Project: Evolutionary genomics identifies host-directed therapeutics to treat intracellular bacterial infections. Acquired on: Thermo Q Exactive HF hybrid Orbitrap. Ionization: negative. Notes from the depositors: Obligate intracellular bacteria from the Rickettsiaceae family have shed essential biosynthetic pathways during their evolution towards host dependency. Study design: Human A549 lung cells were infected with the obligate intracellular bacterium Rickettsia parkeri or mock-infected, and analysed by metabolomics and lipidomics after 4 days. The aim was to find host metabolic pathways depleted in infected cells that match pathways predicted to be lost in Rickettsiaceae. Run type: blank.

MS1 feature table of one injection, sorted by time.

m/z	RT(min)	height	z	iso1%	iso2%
155.002	2.78	7.4e4	-	-	-
207.018	2.78	7.3e4	-	-	-
248.061	2.78	6.8e4	-	-	-
189.038	2.78	6.3e4	-	-	-
292.068	2.78	4.9e4	-	-	-
294.983	2.78	4.9e4	-	-	-
205.050	2.79	4.2e5	-	-	-
226.995	2.79	2.3e5	-	-	-
161.043	2.79	1.8e5	-	-	-
305.048	2.79	1.1e5	-	-	-
203.057	2.79	8.7e4	-	-	-
230.960	2.79	5.1e4	-	-	-
298.996	2.79	5.0e4	-	-	-
173.045	2.79	4.7e4	-	-	-
183.129	2.80	3.1e5	-	-	-
183.039	2.80	3.1e5	-	-	-
219.010	2.80	1.8e5	-	-	-
112.965	2.80	7.8e4	-	-	-
113.009	2.80	7.2e4	-	-	-
105.038	2.80	5.7e4	-	-	-
142.991	2.81	6.6e4	-	-	-
304.052	2.81	5.6e4	-	-	-
132.016	2.82	4.7e5	-	-	-
150.026	2.82	5.7e5	-	-	-
130.051	2.82	7.9e4	-	-	-
131.019	2.82	6.9e4	-	-	-
264.034	2.82	6.2e4	-	-	-
163.005	2.82	5.6e4	-	-	-
140.994	2.83	2.6e5	-	-	-
112.989	2.83	8.6e4	-	-	-
117.000	2.83	8.1e4	-	-	-
98.907	2.83	6.4e4	-	-	-
183.130	2.84	2.2e5	-	-	-
118.992	2.84	9.6e4	-	-	-
112.963	2.84	8.2e4	-	-	-
368.999	2.84	5.8e4	-	-	-
167.016	2.84	5.2e4	-	-	-
263.034	2.85	2.1e5	-	-	-
139.997	2.85	1.1e5	-	-	-
203.021	2.86	6.0e5	-	-	-
176.998	2.86	2.9e5	-	-	-
220.030	2.86	2.5e5	-	-	-
183.073	2.86	2.2e5	-	-	-
183.067	2.86	1.4e5	-	-	-
195.027	2.86	1.1e5	-	-	-
296.008	2.86	8.7e4	-	-	-
307.042	2.86	7.3e4	-	-	-
105.036	2.86	6.3e4	-	-	-
201.023	2.86	5.9e4	-	-	-
162.999	2.86	5.4e4	-	-	-
183.127	2.87	6.0e5	1	8	-
218.031	2.87	5.5e5	-	-	-
159.008	2.87	5.0e5	-	-	-
219.027	2.87	4.2e5	-	-	-
158.012	2.87	3.5e5	-	-	-
176.023	2.87	3.5e5	-	-	-
262.038	2.87	3.2e5	-	-	-
217.035	2.87	2.5e5	-	-	-
103.024	2.87	2.3e5	-	-	-
131.013	2.87	2.2e5	-	-	-
221.026	2.87	2.1e5	-	-	-
261.042	2.87	2.1e5	-	-	-
259.001	2.87	2.0e5	-	-	-
202.019	2.87	1.9e5	-	-	-
203.015	2.87	1.7e5	-	-	-
283.008	2.87	1.5e5	-	-	-
308.998	2.87	1.5e5	-	-	-
223.021	2.87	1.4e5	-	-	-
306.045	2.87	1.3e5	-	-	-
323.014	2.87	1.2e5	-	-	-
194.030	2.87	1.1e5	-	-	-
174.024	2.87	1.1e5	-	-	-
175.020	2.87	1.0e5	-	-	-
157.016	2.87	1.0e5	-	-	-
218.014	2.87	1.0e5	-	-	-
252.998	2.87	9.8e4	-	-	-
252.002	2.87	9.6e4	-	-	-
247.022	2.87	7.7e4	-	-	-
200.117	2.87	7.7e4	-	-	-
387.026	2.87	7.6e4	-	-	-
340.103	2.87	7.5e4	-	-	-
216.038	2.87	7.0e4	-	-	-
337.030	2.87	6.9e4	-	-	-
358.995	2.87	6.9e4	-	-	-
91.008	2.87	6.3e4	-	-	-
159.939	2.87	6.2e4	-	-	-
141.017	2.87	5.2e4	-	-	-
300.992	2.87	5.0e4	-	-	-
265.031	2.87	4.8e4	-	-	-
232.012	2.87	4.8e4	-	-	-
381.019	2.87	4.7e4	-	-	-
61.010	2.87	2.0e5	-	-	-
260.045	2.87	8.4e4	-	-	-
91.000	2.87	6.7e4	-	-	-
274.996	2.87	6.0e4	-	-	-
202.025	2.87	6.0e4	-	-	-
389.006	2.87	5.4e4	-	-	-
122.084	2.87	5.1e4	-	-	-
297.006	2.88	5.6e4	-	-	-
351.009	2.90	7.3e4	-	-	-
341.100	2.90	7.2e4	-	-	-
177.019	2.90	4.8e5	-	-	-
247.028	2.90	2.3e5	-	-	-
297.092	2.90	1.5e5	-	-	-
175.026	2.90	9.0e4	-	-	-
112.964	2.90	8.5e4	-	-	-
131.019	2.90	6.8e4	-	-	-
219.033	2.90	6.5e4	-	-	-
173.028	2.90	5.4e4	-	-	-
68.996	2.91	3.1e5	-	-	-
87.009	2.91	2.8e5	-	-	-
130.017	2.91	1.6e5	-	-	-
184.039	2.91	6.1e4	-	-	-
295.012	2.91	5.7e4	-	-	-
365.025	2.91	5.0e4	-	-	-
115.004	2.91	4.7e4	-	-	-
374.010	2.92	5.7e4	-	-	-
208.082	2.92	4.7e4	-	-	-
226.093	2.92	3.8e5	1	12	-
134.014	2.92	3.6e5	-	-	-
257.005	2.92	6.5e4	-	-	-
333.018	2.92	6.5e4	-	-	-
317.099	2.92	6.2e4	-	-	-
605.181	2.92	5.7e4	-	-	-
245.030	2.92	5.2e4	-	-	-
205.020	2.92	5.0e4	-	-	-
219.059	2.93	4.5e5	-	-	-
88.009	2.93	2.0e5	-	-	-
127.001	2.93	1.9e5	-	-	-
221.056	2.93	1.4e5	-	-	-
348.077	2.93	9.9e4	-	-	-
246.026	2.93	9.8e4	-	-	-
202.998	2.93	7.0e4	-	-	-
390.157	2.93	6.9e4	-	-	-
229.088	2.93	6.1e4	-	-	-
287.114	2.93	6.0e4	-	-	-
206.022	2.93	6.0e4	-	-	-
269.103	2.93	5.8e4	-	-	-
242.989	2.93	5.2e4	-	-	-
98.939	2.93	5.0e4	-	-	-
209.993	2.93	4.7e4	-	-	-
288.110	2.94	3.9e5	-	-	-
323.077	2.94	3.3e5	1	11	13
145.051	2.94	2.3e5	-	-	-
209.004	2.94	2.0e5	-	-	-
291.008	2.94	2.0e5	-	-	-
184.080	2.94	1.2e5	-	-	-
301.982	2.94	1.2e5	-	-	-
296.096	2.94	1.1e5	-	-	-
222.025	2.94	1.0e5	-	-	-
244.985	2.94	9.9e4	-	-	-
366.166	2.94	8.0e4	-	-	-
391.002	2.94	7.6e4	-	-	-
405.017	2.94	6.9e4	-	-	-
269.006	2.94	6.6e4	-	-	-
238.995	2.94	6.6e4	-	-	-
143.933	2.94	6.4e4	-	-	-
203.093	2.94	6.1e4	-	-	-
316.102	2.94	5.3e4	-	-	-
61.997	2.94	5.1e4	-	-	-
205.069	2.94	4.9e4	-	-	-
270.100	2.94	2.5e5	-	-	-
467.097	2.94	2.5e5	1	22	-
319.002	2.94	7.3e4	-	-	-
370.016	2.94	6.9e4	-	-	-
104.998	2.94	6.0e4	-	-	-
279.070	2.94	5.8e4	-	-	-
243.038	2.94	5.7e4	-	-	-
393.169	2.94	5.7e4	-	-	-
105.019	2.94	5.3e4	-	-	-
349.074	2.95	1.8e5	-	-	-
135.987	2.95	8.8e4	-	-	-
218.989	2.95	8.4e4	-	-	-
301.012	2.95	7.0e4	-	-	-
106.016	2.95	6.2e4	-	-	-
353.005	2.95	5.8e4	-	-	-
220.062	2.95	5.3e4	-	-	-
267.044	2.95	5.1e4	-	-	-
305.004	2.95	4.9e4	-	-	-
285.008	2.95	4.6e4	-	-	-
343.924	2.96	5.2e5	1	11	97
347.918	2.96	1.7e5	-	-	-
134.995	2.96	7.1e4	-	-	-
80.965	2.96	5.2e4	-	-	-
321.018	2.96	5.2e4	-	-	-
239.034	2.96	4.8e4	-	-	-
271.096	2.96	5.0e5	1	13	-
241.011	2.96	1.9e5	-	-	-
91.006	2.96	1.8e5	-	-	-
228.093	2.96	1.4e5	-	-	-
165.072	2.96	4.8e4	-	-	-
207.009	2.96	4.7e4	-	-	-
329.013	2.97	4.9e5	1	16	-
183.034	2.97	4.1e5	-	-	-
251.070	2.97	3.4e5	1	14	-
389.154	2.97	2.5e5	-	-	-
209.079	2.97	1.8e5	-	-	-
183.067	2.97	1.2e5	-	-	-
457.068	2.97	1.1e5	-	-	-
322.081	2.97	9.3e4	-	-	-
